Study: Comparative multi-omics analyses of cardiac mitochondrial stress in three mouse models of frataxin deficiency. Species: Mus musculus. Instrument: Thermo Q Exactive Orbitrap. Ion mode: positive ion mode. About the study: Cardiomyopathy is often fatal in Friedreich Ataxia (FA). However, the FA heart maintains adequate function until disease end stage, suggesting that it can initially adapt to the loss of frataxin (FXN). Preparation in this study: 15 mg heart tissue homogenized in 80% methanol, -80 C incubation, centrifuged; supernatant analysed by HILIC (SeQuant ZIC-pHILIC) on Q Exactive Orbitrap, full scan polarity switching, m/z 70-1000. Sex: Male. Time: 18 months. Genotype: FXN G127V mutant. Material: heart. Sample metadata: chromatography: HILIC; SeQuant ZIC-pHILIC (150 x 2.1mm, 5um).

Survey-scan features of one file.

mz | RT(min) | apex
197.009 | 8.69 | 5.3e4
340.997 | 8.69 | 5.1e4
168.025 | 8.69 | 4.9e4
185.059 | 8.69 | 4.6e4
245.043 | 8.69 | 4.5e4
171.138 | 8.69 | 3.8e4
288.030 | 8.69 | 3.4e4
184.003 | 8.71 | 1.2e5
322.006 | 8.71 | 8.6e4
254.996 | 8.71 | 5.5e4
218.034 | 8.71 | 5.2e4
190.050 | 8.71 | 5.0e4
369.213 | 8.71 | 4.6e4
420.970 | 8.71 | 3.6e4
96.064 | 8.71 | 3.5e4
283.009 | 8.71 | 3.2e4
125.025 | 8.71 | 2.9e4
124.087 | 8.73 | 2.8e5
262.982 | 8.73 | 2.4e5
239.019 | 8.73 | 1.8e5
364.017 | 8.73 | 1.3e5
98.975 | 8.73 | 9.0e4
146.019 | 8.73 | 8.1e4
304.008 | 8.73 | 7.6e4
265.956 | 8.73 | 7.4e4
208.082 | 8.73 | 6.4e4
116.143 | 8.73 | 6.1e4
404.993 | 8.73 | 6.1e4
169.097 | 8.73 | 4.7e4
382.968 | 8.73 | 4.7e4
344.984 | 8.73 | 4.2e4
247.004 | 8.75 | 2.1e5
332.254 | 8.75 | 1.8e5
379.994 | 8.75 | 1.0e5
329.006 | 8.75 | 8.1e4
223.052 | 8.75 | 6.4e4
338.967 | 8.75 | 5.4e4
162.094 | 8.77 | 1.6e5
84.081 | 8.77 | 8.1e4
112.039 | 8.77 | 8.1e4
168.052 | 8.77 | 7.8e4
189.123 | 8.77 | 7.7e4
154.050 | 8.77 | 7.6e4
166.098 | 8.77 | 5.0e4
85.028 | 8.77 | 2.3e4
144.066 | 8.79 | 1.9e5
162.130 | 8.79 | 1.7e5
390.259 | 8.79 | 1.5e5
162.070 | 8.79 | 8.2e4
183.025 | 8.79 | 7.6e4
148.994 | 8.79 | 6.2e4
346.951 | 8.79 | 2.6e4
184.046 | 8.81 | 2.0e5
285.130 | 8.81 | 2.0e5
102.091 | 8.81 | 1.5e5
107.967 | 8.81 | 9.6e4
171.095 | 8.81 | 9.2e4
140.034 | 8.81 | 5.8e4
154.086 | 8.81 | 3.1e4
101.060 | 8.83 | 6.1e4
173.092 | 8.83 | 4.8e4
102.033 | 8.83 | 2.8e4
301.107 | 8.85 | 2.7e5
260.081 | 8.85 | 1.3e5
307.223 | 8.85 | 1.2e5
244.103 | 8.85 | 1.2e5
345.199 | 8.85 | 8.4e4
153.102 | 8.85 | 3.4e4
182.115 | 8.87 | 2.3e5
200.069 | 8.87 | 1.4e5
103.039 | 8.87 | 1.3e5
319.259 | 8.87 | 1.1e5
162.615 | 8.87 | 7.8e4
166.047 | 8.87 | 6.7e4
484.323 | 8.87 | 3.4e4
169.079 | 8.89 | 7.1e4
125.021 | 8.89 | 6.5e4
221.186 | 8.91 | 1.1e5
280.982 | 8.91 | 3.8e4
263.233 | 8.93 | 1.9e5
186.185 | 8.93 | 8.2e4
115.050 | 8.93 | 6.6e4
85.028 | 8.93 | 6.1e4
245.180 | 8.95 | 1.4e5
122.096 | 8.95 | 1.1e5
162.156 | 8.95 | 1.1e5
407.127 | 8.95 | 1.0e5
201.055 | 8.95 | 8.3e4
162.067 | 8.95 | 8.0e4
343.234 | 8.95 | 3.4e4
264.050 | 8.97 | 2.1e5
341.102 | 8.97 | 1.9e5
162.128 | 8.97 | 1.8e5
270.202 | 8.97 | 1.3e5
120.066 | 8.97 | 1.1e5
212.128 | 8.97 | 9.4e4
325.124 | 8.97 | 9.2e4
80.049 | 8.97 | 7.1e4
205.076 | 8.97 | 6.5e4
242.081 | 8.97 | 5.8e4
383.083 | 8.97 | 3.5e4
104.112 | 9.00 | 1.6e5
281.102 | 9.02 | 2.8e5
323.040 | 9.02 | 1.2e5
232.170 | 9.02 | 1.1e5
226.073 | 9.02 | 1.1e5
226.045 | 9.02 | 8.5e4
118.065 | 9.02 | 7.9e4
308.057 | 9.02 | 6.5e4
347.106 | 9.02 | 6.4e4
473.095 | 9.02 | 5.8e4
262.030 | 9.02 | 3.9e4
502.087 | 9.02 | 3.0e4
286.033 | 9.02 | 2.7e4
122.072 | 9.04 | 2.6e5
344.098 | 9.04 | 2.5e5
462.176 | 9.04 | 2.2e5
446.198 | 9.04 | 1.8e5
278.008 | 9.04 | 1.7e5
305.027 | 9.04 | 1.3e5
123.044 | 9.04 | 1.0e5
423.104 | 9.04 | 1.0e5
259.013 | 9.04 | 7.5e4
168.052 | 9.04 | 6.9e4
167.055 | 9.04 | 3.3e4
483.134 | 9.04 | 3.2e4
122.074 | 9.06 | 2.2e5
265.112 | 9.06 | 2.1e5
286.075 | 9.06 | 9.3e4
119.049 | 9.06 | 8.1e4
147.044 | 9.06 | 6.6e4
208.082 | 9.06 | 4.7e4
328.120 | 9.06 | 3.0e4
359.044 | 9.06 | 2.9e4
144.102 | 9.08 | 1.9e5
319.076 | 9.08 | 1.3e5
100.112 | 9.08 | 8.6e4
384.055 | 9.08 | 6.3e4
137.059 | 9.08 | 5.8e4
247.096 | 9.08 | 5.4e4
173.092 | 9.08 | 5.3e4
120.081 | 9.08 | 4.9e4
97.991 | 9.08 | 2.4e4
273.123 | 9.10 | 2.7e5
205.072 | 9.10 | 2.0e5
291.191 | 9.10 | 1.6e5
423.115 | 9.10 | 1.4e5
228.051 | 9.10 | 1.4e5
444.064 | 9.10 | 8.3e4
439.091 | 9.10 | 8.0e4
460.042 | 9.10 | 7.2e4
272.126 | 9.10 | 7.0e4
87.044 | 9.10 | 6.7e4
144.048 | 9.10 | 6.5e4
264.093 | 9.10 | 5.9e4
119.061 | 9.10 | 5.9e4
283.058 | 9.10 | 5.5e4
276.155 | 9.10 | 5.1e4
229.028 | 9.10 | 4.9e4
420.332 | 9.10 | 2.8e4
117.074 | 9.10 | 2.8e4
206.069 | 9.12 | 2.9e5
144.063 | 9.12 | 2.9e5
250.144 | 9.12 | 2.6e5
148.078 | 9.12 | 1.5e5
384.043 | 9.12 | 9.5e4
153.066 | 9.12 | 9.2e4
363.092 | 9.12 | 8.6e4
499.112 | 9.12 | 8.2e4
227.223 | 9.12 | 7.5e4
151.087 | 9.12 | 6.7e4
568.421 | 9.12 | 6.5e4
223.052 | 9.12 | 4.2e4
174.076 | 9.12 | 4.2e4
404.119 | 9.12 | 3.9e4
215.223 | 9.14 | 2.6e5
280.070 | 9.14 | 2.6e5
122.095 | 9.14 | 2.3e5
203.223 | 9.14 | 1.9e5
162.107 | 9.14 | 1.9e5
164.067 | 9.14 | 1.7e5
194.085 | 9.14 | 1.3e5
199.001 | 9.14 | 1.0e5
139.087 | 9.14 | 7.8e4
379.070 | 9.14 | 7.4e4
73.052 | 9.14 | 7.0e4
324.034 | 9.14 | 6.8e4
122.409 | 9.14 | 6.2e4
160.097 | 9.14 | 5.8e4
270.049 | 9.14 | 4.8e4
327.008 | 9.14 | 4.8e4
400.020 | 9.14 | 4.7e4
307.062 | 9.14 | 4.6e4
145.134 | 9.14 | 4.4e4
241.155 | 9.14 | 4.1e4
98.060 | 9.14 | 4.1e4
204.995 | 9.14 | 3.9e4
759.223 | 9.14 | 3.7e4
112.112 | 9.14 | 3.6e4
76.076 | 9.14 | 3.3e4
318.082 | 9.14 | 2.4e4
263.081 | 9.14 | 2.4e4
139.050 | 9.16 | 2.0e5
154.005 | 9.16 | 1.9e5
72.081 | 9.16 | 1.0e5
144.982 | 9.16 | 9.7e4
140.037 | 9.16 | 8.6e4
179.064 | 9.16 | 8.5e4
179.054 | 9.16 | 8.2e4
89.107 | 9.16 | 8.1e4
110.060 | 9.16 | 8.0e4
205.155 | 9.16 | 7.5e4
407.101 | 9.16 | 7.2e4
270.148 | 9.16 | 6.9e4
143.082 | 9.16 | 6.4e4
168.066 | 9.16 | 5.6e4
201.124 | 9.16 | 5.4e4
112.076 | 9.16 | 5.2e4
172.119 | 9.16 | 5.2e4
343.066 | 9.16 | 5.2e4
129.139 | 9.16 | 5.1e4
244.129 | 9.16 | 5.1e4
181.015 | 9.16 | 4.8e4
391.123 | 9.16 | 4.7e4
100.039 | 9.16 | 4.4e4
342.032 | 9.16 | 4.4e4
264.013 | 9.16 | 4.0e4
260.044 | 9.16 | 3.9e4
552.215 | 9.16 | 3.7e4
84.081 | 9.18 | 8.1e4
248.036 | 9.18 | 7.8e4
255.091 | 9.18 | 6.0e4
167.055 | 9.18 | 5.6e4
348.070 | 9.18 | 4.7e4
157.097 | 9.18 | 4.7e4
315.158 | 9.18 | 4.7e4
183.025 | 9.18 | 4.3e4
439.146 | 9.18 | 4.3e4
299.990 | 9.18 | 4.2e4
200.997 | 9.18 | 3.9e4
213.123 | 9.18 | 3.4e4
157.061 | 9.20 | 1.6e5
178.107 | 9.20 | 1.3e5
131.118 | 9.20 | 6.6e4
280.005 | 9.20 | 6.0e4
190.107 | 9.20 | 5.6e4
431.141 | 9.20 | 5.0e4
185.092 | 9.20 | 4.9e4
192.123 | 9.20 | 4.6e4
174.087 | 9.20 | 4.3e4
225.196 | 9.20 | 4.2e4
198.168 | 9.20 | 3.7e4
147.081 | 9.20 | 3.6e4
760.220 | 9.20 | 3.3e4
246.100 | 9.20 | 3.3e4
185.059 | 9.20 | 3.3e4
158.165 | 9.22 | 1.6e5
131.082 | 9.22 | 1.2e5
302.095 | 9.22 | 7.1e4
170.970 | 9.22 | 5.6e4
158.081 | 9.22 | 5.1e4
215.158 | 9.22 | 4.9e4
164.144 | 9.22 | 4.7e4
378.038 | 9.22 | 4.6e4
200.059 | 9.22 | 4.3e4
165.066 | 9.22 | 4.2e4
150.078 | 9.22 | 3.8e4
180.066 | 9.22 | 3.6e4
196.035 | 9.22 | 3.3e4
201.026 | 9.22 | 3.2e4
178.050 | 9.22 | 3.1e4
183.033 | 9.22 | 3.0e4
160.181 | 9.22 | 3.0e4
209.078 | 9.22 | 2.9e4
172.133 | 9.22 | 2.7e4
184.062 | 9.22 | 2.6e4
130.050 | 9.25 | 1.2e5
203.103 | 9.25 | 5.1e4
181.020 | 9.25 | 4.2e4
128.082 | 9.25 | 4.0e4
340.054 | 9.25 | 3.5e4
188.128 | 9.25 | 3.3e4
453.123 | 9.25 | 3.2e4
180.077 | 9.25 | 3.0e4
245.042 | 9.25 | 2.7e4
179.082 | 9.25 | 2.4e4
144.066 | 9.27 | 2.3e5
165.114 | 9.27 | 6.6e4
176.092 | 9.27 | 5.9e4
156.138 | 9.27 | 3.6e4
186.996 | 9.27 | 3.4e4
147.113 | 9.27 | 3.1e4
75.055 | 9.27 | 2.8e4
191.082 | 9.27 | 2.7e4
127.062 | 9.27 | 2.5e4
219.145 | 9.29 | 4.2e4
324.077 | 9.29 | 3.3e4
142.061 | 9.29 | 2.3e4
176.139 | 9.31 | 1.2e5
204.098 | 9.31 | 8.2e4
197.090 | 9.31 | 7.6e4
147.077 | 9.31 | 6.9e4
417.150 | 9.31 | 5.1e4
89.115 | 9.31 | 2.7e4
216.227 | 9.31 | 2.6e4
281.030 | 9.33 | 8.6e4
168.123 | 9.33 | 5.3e4
103.131 | 9.33 | 3.0e4
125.025 | 9.33 | 2.5e4
156.066 | 9.33 | 2.5e4
122.078 | 9.35 | 1.2e5
239.019 | 9.35 | 8.7e4
298.046 | 9.35 | 8.5e4
203.015 | 9.35 | 7.9e4
158.013 | 9.35 | 4.8e4
157.134 | 9.35 | 4.8e4
192.087 | 9.35 | 4.7e4
156.102 | 9.35 | 3.5e4
265.052 | 9.35 | 2.8e4
320.028 | 9.35 | 2.5e4
109.076 | 9.37 | 2.6e5
255.155 | 9.37 | 7.2e4
195.123 | 9.37 | 6.5e4
122.547 | 9.37 | 4.4e4
145.097 | 9.37 | 4.1e4
176.111 | 9.37 | 3.0e4
124.051 | 9.37 | 2.5e4
126.107 | 9.37 | 2.5e4
127.106 | 9.40 | 2.5e5
127.100 | 9.40 | 4.0e4
279.001 | 9.40 | 3.9e4
138.092 | 9.40 | 3.7e4
281.054 | 9.40 | 3.3e4
126.098 | 9.40 | 3.2e4
205.127 | 9.40 | 2.8e4
206.028 | 9.42 | 1.8e5
174.113 | 9.42 | 8.3e4
282.068 | 9.42 | 7.1e4
364.017 | 9.42 | 5.1e4
205.068 | 9.42 | 4.4e4
238.987 | 9.42 | 3.2e4
254.997 | 9.42 | 3.0e4
265.077 | 9.42 | 2.8e4
422.159 | 9.42 | 2.7e4
361.004 | 9.42 | 2.7e4
197.009 | 9.42 | 2.6e4
304.050 | 9.42 | 2.5e4
241.155 | 9.42 | 2.5e4
165.044 | 9.42 | 2.4e4
284.134 | 9.44 | 2.1e5
230.140 | 9.44 | 1.0e5
112.087 | 9.44 | 4.5e4
146.980 | 9.44 | 4.0e4
218.034 | 9.44 | 3.9e4
188.092 | 9.44 | 3.8e4
207.124 | 9.44 | 3.7e4
134.118 | 9.44 | 3.6e4
304.008 | 9.44 | 3.4e4
142.050 | 9.44 | 2.8e4
345.027 | 9.44 | 2.8e4
167.093 | 9.44 | 2.7e4
150.113 | 9.44 | 2.6e4
287.059 | 9.44 | 2.6e4
175.144 | 9.44 | 2.5e4
420.971 | 9.44 | 2.4e4
258.110 | 9.46 | 1.2e5
127.050 | 9.46 | 1.0e5
180.978 | 9.46 | 6.3e4
203.139 | 9.46 | 5.1e4
107.070 | 9.46 | 2.9e4
158.118 | 9.46 | 2.8e4
181.022 | 9.46 | 2.5e4
117.066 | 9.48 | 6.6e4
170.048 | 9.48 | 4.0e4
133.105 | 9.48 | 3.6e4
322.006 | 9.48 | 3.6e4
223.042 | 9.48 | 3.0e4
181.097 | 9.48 | 2.7e4
248.005 | 9.48 | 2.7e4
385.129 | 9.50 | 1.4e5
225.030 | 9.50 | 6.8e4
379.994 | 9.50 | 4.2e4
297.007 | 9.50 | 4.0e4
344.985 | 9.50 | 3.7e4
416.374 | 9.50 | 2.7e4
325.019 | 9.50 | 2.7e4
193.002 | 9.50 | 2.4e4
126.022 | 9.53 | 5.5e4
198.043 | 9.53 | 3.5e4
245.075 | 9.53 | 3.5e4
181.037 | 9.53 | 3.4e4
404.993 | 9.53 | 3.1e4
131.163 | 9.55 | 6.4e4
204.110 | 9.55 | 6.2e4
179.995 | 9.55 | 4.7e4
223.009 | 9.55 | 3.8e4
162.076 | 9.55 | 3.3e4
148.994 | 9.55 | 2.9e4
197.961 | 9.55 | 2.9e4
184.003 | 9.55 | 2.7e4
